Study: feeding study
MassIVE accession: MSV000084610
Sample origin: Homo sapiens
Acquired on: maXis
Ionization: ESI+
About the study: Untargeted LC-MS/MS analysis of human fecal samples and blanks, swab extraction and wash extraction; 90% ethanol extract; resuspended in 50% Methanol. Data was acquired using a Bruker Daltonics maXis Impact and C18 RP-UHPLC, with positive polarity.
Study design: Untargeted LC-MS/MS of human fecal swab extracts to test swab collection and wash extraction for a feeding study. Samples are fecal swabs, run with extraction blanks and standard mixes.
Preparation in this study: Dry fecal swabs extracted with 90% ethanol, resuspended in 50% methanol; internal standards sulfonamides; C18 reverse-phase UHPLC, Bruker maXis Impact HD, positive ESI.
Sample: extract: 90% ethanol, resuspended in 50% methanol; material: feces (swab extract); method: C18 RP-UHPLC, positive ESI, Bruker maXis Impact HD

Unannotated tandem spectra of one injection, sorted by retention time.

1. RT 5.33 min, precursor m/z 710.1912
    73.0303 ... 12
    80.0563 ... 14
    87.0462 ... 17
    89.0618 ... 68
    102.0696 ... 33
    124.0829 ... 34
    133.0883 ... 100
    146.0963 ... 17
    155.1019 ... 12
    177.1152 ... 44

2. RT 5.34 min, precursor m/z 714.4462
    87.0459 ... 14
    89.0618 ... 53
    102.0697 ... 25
    124.0832 ... 33
    133.0885 ... 100
    144.0799 ... 12
    146.0966 ... 15
    155.1019 ... 12
    177.1156 ... 56
    221.1425 ... 16

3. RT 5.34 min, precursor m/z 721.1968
    73.0305 ... 10
    87.0463 ... 13
    89.0615 ... 61
    102.0697 ... 31
    124.0830 ... 35
    133.0883 ... 100
    146.0967 ... 22
    155.1022 ... 13
    177.1156 ... 50
    221.1421 ... 12

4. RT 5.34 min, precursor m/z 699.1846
    87.0457 ... 20
    89.0620 ... 58
    102.0694 ... 29
    124.0831 ... 32
    133.0882 ... 100
    146.0961 ... 19
    155.1017 ... 15
    166.0927 ... 13
    168.1090 ... 12
    177.1148 ... 43

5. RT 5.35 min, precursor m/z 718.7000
    87.0464 ... 15
    89.0617 ... 62
    102.0696 ... 38
    124.0829 ... 33
    133.0885 ... 100
    144.0793 ... 9
    146.0965 ... 18
    155.1022 ... 13
    177.1156 ... 41
    221.1424 ... 12

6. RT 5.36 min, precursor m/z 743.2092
    80.0564 ... 13
    87.0457 ... 15
    89.0615 ... 63
    102.0693 ... 28
    124.0829 ... 32
    133.0880 ... 100
    146.0962 ... 20
    155.1018 ... 14
    177.1149 ... 49
    221.1416 ... 13

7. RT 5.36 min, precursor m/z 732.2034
    80.0561 ... 11
    87.0459 ... 15
    89.0614 ... 56
    102.0692 ... 30
    124.0827 ... 35
    133.0880 ... 100
    146.0959 ... 19
    155.1020 ... 14
    177.1146 ... 50
    221.1423 ... 13

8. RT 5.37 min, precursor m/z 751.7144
    87.0459 ... 12
    89.0615 ... 55
    102.0694 ... 27
    124.0828 ... 33
    133.0883 ... 100
    144.0795 ... 11
    146.0962 ... 17
    155.1017 ... 12
    177.1150 ... 51
    221.1420 ... 13

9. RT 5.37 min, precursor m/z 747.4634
    89.0614 ... 55
    102.0695 ... 23
    124.0828 ... 28
    133.0882 ... 100
    144.0797 ... 18
    146.0962 ... 17
    155.1018 ... 13
    166.0921 ... 14
    177.1148 ... 54
    221.1422 ... 17

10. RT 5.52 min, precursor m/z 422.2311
    130.0616 ... 100
    131.0645 ... 11
    138.0876 ... 12
    168.0968 ... 13
    180.0969 ... 14
    185.1021 ... 25
    199.1175 ... 12
    255.1419 ... 97
    256.1448 ... 15
    297.1512 ... 39

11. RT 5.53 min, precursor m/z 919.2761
    87.0410 ... 14
    89.0573 ... 50
    102.0647 ... 17
    124.0778 ... 26
    133.0825 ... 100
    144.0723 ... 15
    146.0900 ... 16
    155.0942 ... 15
    177.1079 ... 55
    221.1318 ... 20

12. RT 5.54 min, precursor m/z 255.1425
    95.0833 ... 6
    97.0633 ... 8
    123.0763 ... 12
    130.0614 ... 100
    131.0656 ... 18
    137.0926 ... 15
    139.0716 ... 7
    168.0757 ... 14
    185.1008 ... 11
    199.1157 ... 8

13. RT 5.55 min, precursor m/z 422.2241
    130.0593 ... 100
    138.0853 ... 11
    168.0947 ... 11
    180.0946 ... 11
    185.0984 ... 20
    199.1131 ... 14
    255.1375 ... 93
    256.1398 ... 15
    297.1464 ... 38
    298.1496 ... 11

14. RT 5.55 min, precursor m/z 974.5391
    87.0403 ... 18
    89.0560 ... 51
    102.0637 ... 18
    124.0750 ... 25
    133.0798 ... 100
    144.0698 ... 13
    166.0821 ... 15
    177.1047 ... 54
    221.1290 ... 19
    972.5008 ... 13

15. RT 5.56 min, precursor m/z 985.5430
    89.0561 ... 51
    102.0636 ... 14
    124.0755 ... 20
    133.0800 ... 100
    144.0695 ... 14
    146.0883 ... 19
    155.0941 ... 16
    175.0880 ... 15
    177.1041 ... 56
    221.1276 ... 17

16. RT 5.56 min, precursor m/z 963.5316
    89.0563 ... 47
    102.0636 ... 18
    117.0861 ... 18
    124.0752 ... 25
    133.0795 ... 100
    146.0867 ... 29
    155.0926 ... 14
    166.0834 ... 20
    177.1041 ... 43
    221.1275 ... 17

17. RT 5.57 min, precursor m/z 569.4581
    73.0257 ... 30
    80.0513 ... 16
    87.0408 ... 14
    89.0562 ... 74
    102.0635 ... 40
    124.0752 ... 41
    133.0801 ... 100
    146.0873 ... 19
    177.1047 ... 35
    180.0936 ... 47

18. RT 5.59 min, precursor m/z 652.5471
    73.0268 ... 18
    89.0580 ... 64
    102.0657 ... 40
    124.0777 ... 36
    133.0828 ... 100
    146.0905 ... 36
    168.1024 ... 15
    177.1083 ... 52
    180.0970 ... 16
    221.1314 ... 17

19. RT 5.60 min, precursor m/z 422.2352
    108.0791 ... 4
    130.0629 ... 100
    131.0660 ... 10
    150.0887 ... 4
    168.0989 ... 39
    169.1019 ... 3
    180.0987 ... 24
    181.1030 ... 3
    255.1446 ... 3
    293.1800 ... 7

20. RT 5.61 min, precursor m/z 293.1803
    91.0515 ... 16
    105.0669 ... 12
    108.0788 ... 78
    123.0777 ... 35
    150.0879 ... 19
    163.1055 ... 12
    168.0997 ... 100
    169.0996 ... 15
    179.0650 ... 22
    237.1049 ... 28

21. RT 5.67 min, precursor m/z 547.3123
    255.1427 ... 31
    256.1445 ... 6
    362.2161 ... 2
    422.2328 ... 100
    423.2362 ... 29
    424.2414 ... 5
    547.3134 ... 23

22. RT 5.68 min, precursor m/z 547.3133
    123.0773 ... 4
    137.0549 ... 5
    180.0996 ... 4
    255.1436 ... 45
    256.1462 ... 7
    300.1748 ... 4
    422.2334 ... 100
    423.2365 ... 32
    424.2374 ... 5
    547.3138 ... 24

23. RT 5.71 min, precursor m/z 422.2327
    130.0619 ... 100
    131.0645 ... 7
    138.0887 ... 9
    168.0974 ... 12
    180.0974 ... 10
    199.1183 ... 13
    210.1234 ... 5
    255.1425 ... 82
    256.1460 ... 13
    297.1519 ... 18

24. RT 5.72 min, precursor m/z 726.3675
    180.0974 ... 48
    305.1775 ... 29
    416.1869 ... 62
    430.2602 ... 29
    431.2612 ... 31
    541.2661 ... 69
    599.2703 ... 30
    601.2862 ... 36
    666.3444 ... 40
    726.3655 ... 100

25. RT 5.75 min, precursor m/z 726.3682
    133.0836 ... 35
    180.0978 ... 83
    181.0998 ... 40
    305.1782 ... 70
    416.1840 ... 92
    430.2571 ... 52
    431.2607 ... 82
    541.2681 ... 76
    601.2839 ... 36
    726.3646 ... 100

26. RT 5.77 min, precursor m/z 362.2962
    91.0523 ... 69
    92.0552 ... 5
    270.2363 ... 89
    271.2390 ... 15
    362.2964 ... 100

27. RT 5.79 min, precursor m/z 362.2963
    91.0524 ... 65
    92.0550 ... 4
    123.0779 ... 3
    180.0985 ... 3
    270.2371 ... 92
    271.2396 ... 12
    362.2967 ... 100

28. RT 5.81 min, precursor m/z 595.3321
    180.0975 ... 100
    181.1009 ... 10
    303.1628 ... 23
    304.1660 ... 4
    305.1785 ... 4
    345.1713 ... 5
    470.2514 ... 9
    471.2570 ... 4
    593.3236 ... 4
    595.3315 ... 5

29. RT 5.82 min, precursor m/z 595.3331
    180.0974 ... 100
    181.1015 ... 12
    301.1463 ... 3
    303.1630 ... 24
    304.1640 ... 4
    305.1751 ... 6
    345.1734 ... 6
    470.2523 ... 12
    471.2541 ... 3
    595.3310 ... 5

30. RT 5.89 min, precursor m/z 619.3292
    202.0793 ... 52
    315.1599 ... 81
    327.1602 ... 22
    393.9602 ... 24
    455.9752 ... 17
    475.9816 ... 20
    477.9770 ... 40
    539.9911 ... 100
    558.0025 ... 31
    619.3270 ... 16

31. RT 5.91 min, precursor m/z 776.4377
    123.0390 ... 6
    180.0972 ... 98
    181.0995 ... 12
    303.1636 ... 6
    305.1791 ... 8
    359.1874 ... 21
    360.1917 ... 8
    484.2688 ... 100
    485.2697 ... 31
    773.3555 ... 5

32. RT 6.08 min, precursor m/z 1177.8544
    243.2005 ... 4
    339.2672 ... 5
    355.2508 ... 3
    357.2706 ... 100
    358.2739 ... 28
    359.2765 ... 3
    373.2661 ... 3
    375.2802 ... 21
    376.2861 ... 6
    391.2776 ... 9

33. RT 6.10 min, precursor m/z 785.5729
    135.1138 ... 3
    321.2502 ... 3
    339.2603 ... 13
    340.2638 ... 4
    355.2545 ... 3
    357.2705 ... 100
    358.2736 ... 29
    359.2770 ... 4
    373.2657 ... 4
    375.2802 ... 7

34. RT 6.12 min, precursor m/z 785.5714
    309.2507 ... 54
    310.2534 ... 19
    337.2448 ... 20
    355.2549 ... 80
    356.2584 ... 31
    357.2696 ... 42
    373.2647 ... 100
    374.2683 ... 40
    391.2749 ... 44
    392.2777 ... 18

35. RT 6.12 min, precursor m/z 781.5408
    309.2506 ... 47
    310.2542 ... 12
    337.2445 ... 18
    355.2546 ... 78
    356.2578 ... 20
    357.2668 ... 6
    373.2646 ... 100
    374.2679 ... 28
    391.2745 ... 44
    392.2778 ... 13

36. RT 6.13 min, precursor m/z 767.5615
    309.2505 ... 61
    310.2534 ... 18
    337.2442 ... 19
    355.2542 ... 90
    356.2578 ... 24
    357.2688 ... 14
    373.2650 ... 100
    374.2675 ... 23
    391.2759 ... 45
    392.2778 ... 13

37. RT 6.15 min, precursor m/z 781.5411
    309.2505 ... 59
    310.2538 ... 15
    337.2447 ... 21
    338.2477 ... 6
    355.2547 ... 88
    356.2582 ... 24
    373.2648 ... 100
    374.2680 ... 28
    391.2746 ... 41
    392.2782 ... 11

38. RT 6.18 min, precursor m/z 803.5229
    391.2751 ... 3
    411.2403 ... 62
    412.2437 ... 22
    413.1686 ... 3
    413.2561 ... 100
    414.2597 ... 24
    415.1871 ... 2
    415.2643 ... 5
    431.2663 ... 3

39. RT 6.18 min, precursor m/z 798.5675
    355.2553 ... 6
    371.2495 ... 16
    372.2509 ... 7
    373.2647 ... 13
    389.2590 ... 11
    391.2745 ... 14
    411.2405 ... 100
    412.2438 ... 19
    413.2559 ... 49
    414.2596 ... 8

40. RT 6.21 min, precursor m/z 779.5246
    309.2505 ... 26
    325.2451 ... 39
    353.2393 ... 16
    355.2547 ... 47
    371.2490 ... 100
    372.2534 ... 26
    373.2639 ... 59
    374.2685 ... 15
    389.2581 ... 16
    391.2746 ... 24

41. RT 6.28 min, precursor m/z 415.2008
    95.0841 ... 12
    99.0423 ... 10
    107.0826 ... 14
    119.0826 ... 100
    123.0776 ... 22
    135.0759 ... 24
    135.1144 ... 13
    209.0730 ... 14
    412.2455 ... 15
    413.2591 ... 77

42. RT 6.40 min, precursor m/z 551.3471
    97.0623 ... 11
    123.0387 ... 18
    136.1087 ... 56
    180.0985 ... 100
    181.0997 ... 14
    237.1044 ... 19
    259.1741 ... 44
    260.1775 ... 12
    426.2641 ... 14
    549.3320 ... 12

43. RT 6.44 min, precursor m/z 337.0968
    93.0668 ... 6
    123.0771 ... 9
    171.1123 ... 5
    173.1309 ... 6
    211.1412 ... 6
    227.1738 ... 5
    265.1924 ... 6
    281.2170 ... 5
    321.2507 ... 32
    337.0972 ... 100

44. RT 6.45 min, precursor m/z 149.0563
    77.0369 ... 31
    95.0476 ... 9
    95.0828 ... 2
    105.0319 ... 100
    105.0672 ... 2
    106.0350 ... 7
    149.0557 ... 14

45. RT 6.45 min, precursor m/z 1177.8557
    339.2610 ... 6
    357.2709 ... 100
    358.2742 ... 26
    359.2772 ... 3
    375.2809 ... 18
    376.2843 ... 5
    767.5628 ... 3
    785.5726 ... 15
    786.5762 ... 8
    787.5806 ... 2

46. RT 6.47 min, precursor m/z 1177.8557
    339.2607 ... 6
    355.2556 ... 2
    357.2709 ... 100
    358.2741 ... 27
    359.2768 ... 4
    373.2655 ... 3
    375.2810 ... 17
    376.2849 ... 5
    785.5730 ... 11
    786.5763 ... 6

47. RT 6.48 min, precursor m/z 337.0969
    109.1002 ... 37
    135.1149 ... 40
    145.0979 ... 59
    159.1133 ... 64
    173.1271 ... 46
    213.1601 ... 50
    227.1745 ... 55
    319.2362 ... 42
    321.2501 ... 89
    337.0982 ... 100

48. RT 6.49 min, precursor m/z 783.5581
    195.1338 ... 3
    337.2455 ... 10
    339.2610 ... 10
    355.2555 ... 30
    356.2589 ... 8
    357.2710 ... 100
    358.2740 ... 26
    359.2780 ... 3
    373.2658 ... 15
    374.2697 ... 4

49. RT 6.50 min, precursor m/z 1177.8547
    339.2617 ... 6
    355.2571 ... 4
    357.2712 ... 100
    358.2746 ... 24
    359.2784 ... 3
    373.2646 ... 4
    375.2800 ... 16
    376.2831 ... 5
    785.5737 ... 10
    786.5750 ... 6

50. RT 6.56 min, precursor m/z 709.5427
    97.0633 ... 16
    123.0386 ... 25
    123.0785 ... 17
    149.0565 ... 28
    181.0785 ... 16
    263.2301 ... 21
    281.2416 ... 33
    299.2514 ... 26
    357.2728 ... 100
    358.2740 ... 36

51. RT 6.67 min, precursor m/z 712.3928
    123.0398 ... 8
    137.0551 ... 7
    179.0657 ... 7
    180.0979 ... 62
    197.0748 ... 8
    209.0728 ... 10
    295.1389 ... 100
    296.1418 ... 18
    420.2178 ... 20
    421.2204 ... 10

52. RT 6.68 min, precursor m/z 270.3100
    95.0820 ... 3
    102.1254 ... 4
    105.0670 ... 3
    109.1005 ... 4
    113.0581 ... 2
    123.0793 ... 3
    184.2024 ... 4
    186.2187 ... 38
    187.2213 ... 5
    270.3102 ... 100

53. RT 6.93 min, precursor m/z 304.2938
    91.0527 ... 94
    92.0556 ... 6
    123.0788 ... 2
    212.2333 ... 100
    213.2360 ... 9
    304.2930 ... 84

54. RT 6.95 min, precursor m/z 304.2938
    91.0528 ... 100
    92.0561 ... 8
    212.2332 ... 95
    213.2365 ... 12
    304.2936 ... 68

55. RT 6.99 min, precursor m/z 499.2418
    123.0395 ... 27
    123.0791 ... 32
    181.0829 ... 22
    184.0701 ... 100
    195.0964 ... 18
    209.0737 ... 24
    251.1214 ... 22
    267.1145 ... 19
    295.1417 ... 21
    496.3249 ... 23

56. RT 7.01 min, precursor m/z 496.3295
    97.0637 ... 5
    104.1052 ... 22
    123.0385 ... 7
    123.0780 ... 8
    137.0551 ... 7
    181.0813 ... 8
    184.0701 ... 100
    185.0755 ... 5
    237.1042 ... 6
    496.3294 ... 17

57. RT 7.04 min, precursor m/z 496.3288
    104.1048 ... 16
    123.0383 ... 28
    123.0781 ... 21
    165.0878 ... 26
    181.0814 ... 16
    184.0698 ... 100
    195.0948 ... 14
    237.1037 ... 30
    251.1203 ... 18
    267.1127 ... 31

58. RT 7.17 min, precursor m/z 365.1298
    105.0340 ... 8
    105.0697 ... 9
    109.1000 ... 9
    121.0605 ... 8
    123.0402 ... 10
    123.0796 ... 15
    149.1284 ... 9
    177.0871 ... 9
    363.2018 ... 8
    365.1282 ... 100

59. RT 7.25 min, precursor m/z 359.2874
    95.0841 ... 75
    107.0832 ... 55
    109.0994 ... 59
    121.0990 ... 89
    133.0987 ... 44
    135.1146 ... 100
    147.1149 ... 39
    149.1303 ... 99
    163.1448 ... 49
    359.2867 ... 67

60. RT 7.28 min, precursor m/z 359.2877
    81.0692 ... 27
    95.0838 ... 43
    107.0840 ... 59
    109.0992 ... 52
    121.0991 ... 64
    133.0990 ... 26
    135.1146 ... 100
    149.1299 ... 79
    163.1448 ... 44
    195.1347 ... 26

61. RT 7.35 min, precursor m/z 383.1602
    95.0848 ... 72
    109.0976 ... 77
    123.0405 ... 67
    123.0791 ... 100
    123.1142 ... 55
    179.0990 ... 58
    181.0815 ... 60
    195.0982 ... 91
    209.0760 ... 77
    237.1070 ... 66

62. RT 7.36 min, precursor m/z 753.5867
    135.1139 ... 7
    149.1301 ... 9
    163.1457 ... 9
    177.1610 ... 8
    195.1351 ... 10
    249.1802 ... 7
    323.2680 ... 12
    341.2780 ... 17
    359.2876 ... 100
    360.2914 ... 26

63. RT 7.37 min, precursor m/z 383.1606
    97.0636 ... 55
    107.0838 ... 76
    121.0614 ... 92
    123.0395 ... 85
    123.0802 ... 100
    179.1028 ... 66
    197.0758 ... 59
    209.0770 ... 71
    237.1078 ... 59
    381.1827 ... 65

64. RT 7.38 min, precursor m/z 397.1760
    95.0843 ... 54
    107.0836 ... 67
    121.0990 ... 69
    135.1146 ... 100
    147.1150 ... 44
    149.1302 ... 90
    161.1299 ... 45
    163.1446 ... 78
    323.2667 ... 70
    359.2878 ... 81

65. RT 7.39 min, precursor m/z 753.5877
    135.1143 ... 9
    149.1299 ... 13
    163.1456 ... 11
    195.1346 ... 12
    249.1810 ... 9
    263.1960 ... 8
    323.2679 ... 12
    341.2777 ... 16
    359.2881 ... 100
    360.2916 ... 26

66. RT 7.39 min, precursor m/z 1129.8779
    149.1299 ... 3
    195.1348 ... 3
    249.1806 ... 3
    263.1959 ... 3
    323.2679 ... 5
    341.2780 ... 14
    342.2811 ... 4
    359.2880 ... 100
    360.2913 ... 26
    361.2942 ... 3

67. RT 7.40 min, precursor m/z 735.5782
    137.0570 ... 13
    149.1298 ... 13
    163.1460 ... 13
    177.1623 ... 15
    195.1344 ... 16
    249.1852 ... 12
    323.2667 ... 30
    341.2757 ... 22
    359.2868 ... 100
    360.2932 ... 42

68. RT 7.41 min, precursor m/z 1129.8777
    149.1286 ... 5
    169.1205 ... 3
    195.1347 ... 3
    263.1949 ... 3
    323.2695 ... 5
    341.2770 ... 14
    342.2825 ... 3
    359.2875 ... 100
    360.2910 ... 24
    361.2931 ... 3

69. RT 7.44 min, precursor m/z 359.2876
    95.0843 ... 88
    107.0834 ... 69
    109.0995 ... 77
    121.0991 ... 93
    133.0987 ... 66
    135.1145 ... 100
    147.1139 ... 61
    149.1300 ... 92
    163.1447 ... 61
    359.2882 ... 63

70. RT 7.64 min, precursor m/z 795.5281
    99.0417 ... 3
    123.0401 ... 4
    123.0780 ... 3
    137.0550 ... 2
    181.0813 ... 2
    197.0763 ... 3
    209.0741 ... 3
    237.1045 ... 2
    793.4020 ... 2
    795.5283 ... 100

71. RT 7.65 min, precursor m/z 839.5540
    123.0398 ... 4
    137.0550 ... 5
    179.0651 ... 3
    181.0800 ... 2
    195.0963 ... 4
    237.1045 ... 4
    271.1110 ... 3
    279.1504 ... 3
    837.4202 ... 2
    839.5546 ... 100

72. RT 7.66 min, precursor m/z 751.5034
    123.0389 ... 2
    123.0779 ... 2
    181.0800 ... 1
    195.0965 ... 1
    197.0743 ... 2
    209.0755 ... 2
    237.1053 ... 2
    251.1207 ... 2
    381.1805 ... 2
    751.5020 ... 100

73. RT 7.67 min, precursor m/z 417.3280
    97.0628 ... 6
    119.0828 ... 5
    123.0777 ... 8
    137.0575 ... 100
    138.0605 ... 12
    163.0714 ... 6
    165.0883 ... 7
    177.0895 ... 6
    207.0985 ... 9
    361.2659 ... 10

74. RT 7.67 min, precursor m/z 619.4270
    331.9474 ... 5
    393.9641 ... 8
    413.9709 ... 5
    415.9671 ... 5
    455.9792 ... 8
    475.9836 ... 9
    477.9795 ... 15
    539.9960 ... 45
    558.0042 ... 13
    619.4271 ... 100

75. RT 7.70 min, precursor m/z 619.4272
    393.9639 ... 8
    413.9681 ... 4
    415.9640 ... 4
    455.9796 ... 8
    475.9873 ... 8
    477.9804 ... 13
    539.9956 ... 32
    540.9948 ... 4
    558.0054 ... 11
    619.4279 ... 100

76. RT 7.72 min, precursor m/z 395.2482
    109.0980 ... 3
    121.0996 ... 3
    123.0792 ... 4
    123.1135 ... 3
    137.0595 ... 3
    193.0773 ... 4
    209.0739 ... 6
    223.0886 ... 3
    237.1034 ... 4
    395.2485 ... 100

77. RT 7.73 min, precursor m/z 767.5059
    123.0387 ... 8
    123.0783 ... 11
    137.0559 ... 12
    181.0813 ... 9
    373.2662 ... 9
    395.2491 ... 100
    396.2494 ... 33
    397.1747 ... 9
    397.2585 ... 11
    765.4929 ... 14

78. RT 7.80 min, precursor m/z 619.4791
    321.2348 ... 100
    322.2382 ... 21
    323.1415 ... 5
    393.9658 ... 7
    415.9627 ... 5
    455.9789 ... 7
    475.9865 ... 6
    477.9789 ... 11
    539.9957 ... 28
    558.0057 ... 12

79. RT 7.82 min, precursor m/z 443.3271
    109.1012 ... 2
    123.0397 ... 4
    123.0790 ... 3
    137.0554 ... 2
    137.0937 ... 2
    165.0884 ... 11
    223.0907 ... 2
    237.1028 ... 2
    255.1169 ... 1
    443.3279 ... 100

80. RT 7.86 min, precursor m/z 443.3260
    121.0992 ... 2
    123.0794 ... 5
    139.0725 ... 2
    165.0880 ... 11
    181.0795 ... 4
    195.0953 ... 3
    197.0766 ... 3
    237.1055 ... 5
    255.1169 ... 3
    443.3259 ... 100

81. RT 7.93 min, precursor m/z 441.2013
    97.0640 ... 61
    123.0384 ... 61
    123.0779 ... 69
    165.0873 ... 84
    177.0854 ... 48
    181.0807 ... 90
    195.0970 ... 46
    209.0744 ... 70
    237.1064 ... 100
    439.2276 ... 46

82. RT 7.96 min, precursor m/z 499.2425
    109.0994 ... 37
    123.0394 ... 100
    123.0784 ... 90
    137.0563 ... 73
    181.0799 ... 62
    195.0972 ... 36
    209.0738 ... 47
    237.1058 ... 62
    267.1143 ... 34
    295.1432 ... 34

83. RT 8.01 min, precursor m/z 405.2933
    95.0847 ... 2
    123.0789 ... 6
    151.0731 ... 100
    152.0766 ... 11
    175.1095 ... 2
    177.0898 ... 4
    191.1036 ... 12
    192.1070 ... 2
    205.1181 ... 3

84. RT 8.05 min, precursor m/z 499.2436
    123.0401 ... 83
    123.0775 ... 100
    137.0549 ... 69
    181.0811 ... 82
    209.0740 ... 40
    223.0895 ... 60
    237.1037 ... 56
    253.0992 ... 40
    267.1196 ... 45
    295.1456 ... 55

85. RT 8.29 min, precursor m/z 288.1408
    131.0331 ... 23
    147.0631 ... 28
    149.0431 ... 26
    161.0264 ... 23
    173.0239 ... 37
    173.0602 ... 97
    175.0394 ... 100
    176.0396 ... 22
    187.0395 ... 68
    189.0543 ... 77

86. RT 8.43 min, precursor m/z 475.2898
    113.0570 ... 12
    123.0406 ... 20
    123.0790 ... 22
    139.0733 ... 17
    197.0774 ... 15
    251.0426 ... 100
    307.1051 ... 73
    308.1105 ... 16
    363.1657 ... 71
    364.1672 ... 19

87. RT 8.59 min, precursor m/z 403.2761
    95.0848 ... 42
    97.0642 ... 56
    109.1001 ... 51
    113.0589 ... 42
    121.1009 ... 54
    123.0416 ... 55
    123.0781 ... 100
    197.0743 ... 52
    255.1135 ... 66
    401.2954 ... 43

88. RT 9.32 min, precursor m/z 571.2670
    123.0403 ... 100
    137.0553 ... 46
    181.0814 ... 59
    197.0753 ... 55
    209.0782 ... 45
    237.1087 ... 51
    253.1006 ... 51
    255.1173 ... 49
    311.1413 ... 48
    329.1535 ... 41

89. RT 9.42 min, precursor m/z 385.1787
    111.0801 ... 21
    121.0624 ... 24
    123.0412 ... 52
    123.0794 ... 64
    137.0559 ... 26
    179.1024 ... 24
    181.0839 ... 28
    183.0609 ... 33
    237.1079 ... 38
    255.1180 ... 100

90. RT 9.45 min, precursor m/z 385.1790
    99.0432 ... 26
    121.1005 ... 27
    123.0406 ... 68
    123.0796 ... 55
    179.0663 ... 42
    181.0841 ... 42
    183.0613 ... 51
    197.0774 ... 27
    237.1053 ... 46
    255.1179 ... 100

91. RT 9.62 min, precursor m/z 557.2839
    123.0409 ... 100
    123.0792 ... 64
    137.0562 ... 70
    181.0811 ... 93
    197.0755 ... 46
    235.1289 ... 43
    237.1075 ... 74
    255.1179 ... 50
    295.1482 ... 62
    311.1417 ... 41

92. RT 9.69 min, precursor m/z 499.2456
    123.0406 ... 100
    123.0805 ... 37
    137.0566 ... 47
    181.0818 ... 97
    195.0968 ... 53
    197.0759 ... 48
    209.0765 ... 58
    237.1076 ... 83
    255.1187 ... 47
    295.1489 ... 56

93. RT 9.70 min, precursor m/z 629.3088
    123.0404 ... 98
    137.0565 ... 81
    181.0808 ... 71
    197.0761 ... 93
    209.0768 ... 56
    237.1075 ... 54
    251.1222 ... 71
    255.1179 ... 55
    323.1440 ... 56
    329.1547 ... 100

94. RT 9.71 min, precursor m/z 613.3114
    123.0415 ... 100
    137.0566 ... 63
    181.0814 ... 86
    209.0773 ... 60
    223.0919 ... 49
    237.1066 ... 70
    295.1501 ... 52
    311.1427 ... 74
    325.1557 ... 54
    329.1547 ... 82

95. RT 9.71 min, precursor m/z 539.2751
    123.0406 ... 100
    123.0784 ... 49
    181.0816 ... 59
    195.0974 ... 45
    223.0942 ... 40
    237.1075 ... 59
    256.2612 ... 46
    267.1161 ... 40
    282.2789 ... 43
    295.1485 ... 44

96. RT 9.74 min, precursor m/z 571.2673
    123.0404 ... 100
    137.0558 ... 49
    181.0833 ... 71
    195.0966 ... 69
    197.0773 ... 54
    237.1087 ... 65
    251.1251 ... 43
    255.1166 ... 42
    311.1444 ... 48
    329.1520 ... 65

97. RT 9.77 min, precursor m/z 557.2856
    123.0406 ... 100
    123.0790 ... 53
    137.0565 ... 55
    177.0872 ... 43
    181.0818 ... 92
    195.0967 ... 57
    197.0763 ... 66
    209.0765 ... 53
    237.1071 ... 64
    295.1489 ... 43

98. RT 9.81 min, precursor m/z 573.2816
    123.0409 ... 80
    123.0791 ... 63
    137.0568 ... 56
    181.0819 ... 81
    183.0610 ... 51
    195.0964 ... 60
    197.0762 ... 74
    255.1175 ... 50
    329.1534 ... 88
    571.4628 ... 100

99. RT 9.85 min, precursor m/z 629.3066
    123.0405 ... 100
    181.0829 ... 58
    195.0986 ... 44
    197.0751 ... 45
    237.1070 ... 72
    255.1183 ... 56
    311.1437 ... 52
    325.1579 ... 44
    329.1562 ... 68
    341.1543 ... 49

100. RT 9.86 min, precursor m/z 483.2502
    123.0410 ... 100
    123.0804 ... 71
    137.0561 ... 60
    181.0827 ... 90
    195.0972 ... 68
    197.0772 ... 57
    209.0770 ... 59
    237.1076 ... 95
    251.1225 ... 70
    295.1475 ... 57

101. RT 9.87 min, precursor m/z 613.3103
    123.0416 ... 99
    137.0565 ... 63
    181.0816 ... 57
    195.0984 ... 61
    209.0756 ... 63
    237.1084 ... 100
    255.1194 ... 72
    295.1493 ... 52
    311.1432 ... 75
    329.1539 ... 71

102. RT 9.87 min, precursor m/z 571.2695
    123.0409 ... 100
    137.0558 ... 37
    181.0817 ... 56
    193.0820 ... 35
    195.0970 ... 35
    197.0763 ... 52
    209.0763 ... 47
    237.1073 ... 68
    255.1188 ... 46
    329.1553 ... 57

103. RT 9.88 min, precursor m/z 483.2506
    123.0399 ... 89
    123.0790 ... 89
    181.0830 ... 70
    193.0826 ... 47
    195.0969 ... 50
    197.0755 ... 45
    209.0766 ... 51
    237.1067 ... 100
    481.2752 ... 53
    483.2505 ... 45

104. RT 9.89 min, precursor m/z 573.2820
    123.0412 ... 100
    123.0799 ... 89
    137.0567 ... 69
    181.0814 ... 82
    197.0771 ... 75
    209.0777 ... 49
    237.1087 ... 65
    255.1175 ... 67
    329.1552 ... 90
    571.4676 ... 84

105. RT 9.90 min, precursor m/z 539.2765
    123.0409 ... 100
    123.0794 ... 76
    123.1162 ... 43
    181.0822 ... 64
    193.0828 ... 56
    195.1007 ... 43
    235.1274 ... 39
    237.1074 ... 88
    282.2758 ... 77
    295.1483 ... 47

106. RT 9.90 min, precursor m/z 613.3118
    123.0414 ... 100
    137.0564 ... 51
    181.0822 ... 52
    195.0983 ... 44
    209.0764 ... 46
    237.1078 ... 53
    295.1480 ... 43
    311.1448 ... 48
    323.1449 ... 42
    329.1537 ... 59

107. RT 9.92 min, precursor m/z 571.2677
    123.0411 ... 100
    123.0799 ... 49
    137.0562 ... 52
    181.0815 ... 61
    209.0766 ... 42
    237.1077 ... 49
    253.1032 ... 39
    255.1183 ... 42
    267.1185 ... 41
    329.1546 ... 53

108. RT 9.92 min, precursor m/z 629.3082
    123.0412 ... 100
    181.0815 ... 62
    195.0980 ... 60
    197.0776 ... 56
    209.0752 ... 48
    255.1170 ... 49
    311.1443 ... 50
    323.1453 ... 55
    329.1548 ... 98
    341.1560 ... 49

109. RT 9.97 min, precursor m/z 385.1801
    121.1000 ... 26
    123.0415 ... 50
    123.0793 ... 41
    137.0561 ... 28
    137.0940 ... 34
    181.0832 ... 30
    183.0610 ... 40
    197.0776 ... 30
    237.1066 ... 25
    255.1180 ... 100

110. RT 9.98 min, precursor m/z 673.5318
    123.0408 ... 51
    137.0558 ... 33
    181.0833 ... 35
    195.0974 ... 31
    197.0767 ... 29
    255.1187 ... 31
    309.2551 ... 44
    329.1561 ... 47
    337.2509 ... 29
    355.2596 ... 100

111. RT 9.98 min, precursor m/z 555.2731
    123.0413 ... 100
    123.0798 ... 37
    181.0823 ... 67
    195.0973 ... 48
    209.0777 ... 33
    223.0914 ... 35
    237.1091 ... 60
    251.1232 ... 39
    295.1508 ... 49
    311.1431 ... 40

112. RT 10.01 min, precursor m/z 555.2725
    123.0406 ... 100
    123.0803 ... 64
    137.0565 ... 53
    181.0832 ... 57
    193.0817 ... 56
    195.0971 ... 67
    197.0788 ... 51
    237.1073 ... 64
    267.1192 ... 54
    295.1481 ... 91

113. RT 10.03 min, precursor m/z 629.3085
    123.0403 ... 83
    123.0796 ... 57
    181.0833 ... 47
    197.0761 ... 53
    209.0783 ... 45
    253.1015 ... 40
    255.1194 ... 55
    311.1446 ... 48
    323.1414 ... 41
    329.1541 ... 100

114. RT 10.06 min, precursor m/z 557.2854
    123.0412 ... 100
    123.0788 ... 74
    137.0553 ... 66
    181.0821 ... 67
    195.0979 ... 66
    237.1090 ... 68
    251.1252 ... 53
    255.1183 ... 49
    295.1497 ... 57
    555.2789 ... 52

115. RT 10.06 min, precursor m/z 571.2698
    123.0417 ... 100
    123.0791 ... 57
    137.0570 ... 60
    181.0816 ... 61
    195.0970 ... 51
    209.0771 ... 54
    237.1080 ... 68
    267.1184 ... 47
    295.1472 ... 55
    329.1535 ... 66

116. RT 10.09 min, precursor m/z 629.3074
    123.0413 ... 93
    137.0562 ... 64
    181.0835 ... 61
    197.0776 ... 76
    209.0757 ... 55
    237.1064 ... 66
    255.1187 ... 61
    311.1424 ... 51
    325.1593 ... 45
    329.1544 ... 100

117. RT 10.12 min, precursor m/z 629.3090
    123.0408 ... 91
    137.0574 ... 75
    181.0820 ... 64
    195.0994 ... 50
    209.0758 ... 63
    237.1085 ... 45
    253.1019 ... 48
    255.1186 ... 74
    311.1443 ... 54
    329.1549 ... 100

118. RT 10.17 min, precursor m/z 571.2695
    123.0403 ... 100
    123.0788 ... 57
    137.0561 ... 58
    181.0822 ... 75
    193.0830 ... 69
    195.0981 ... 81
    197.0764 ... 85
    209.0770 ... 72
    237.1090 ... 59
    329.1540 ... 75
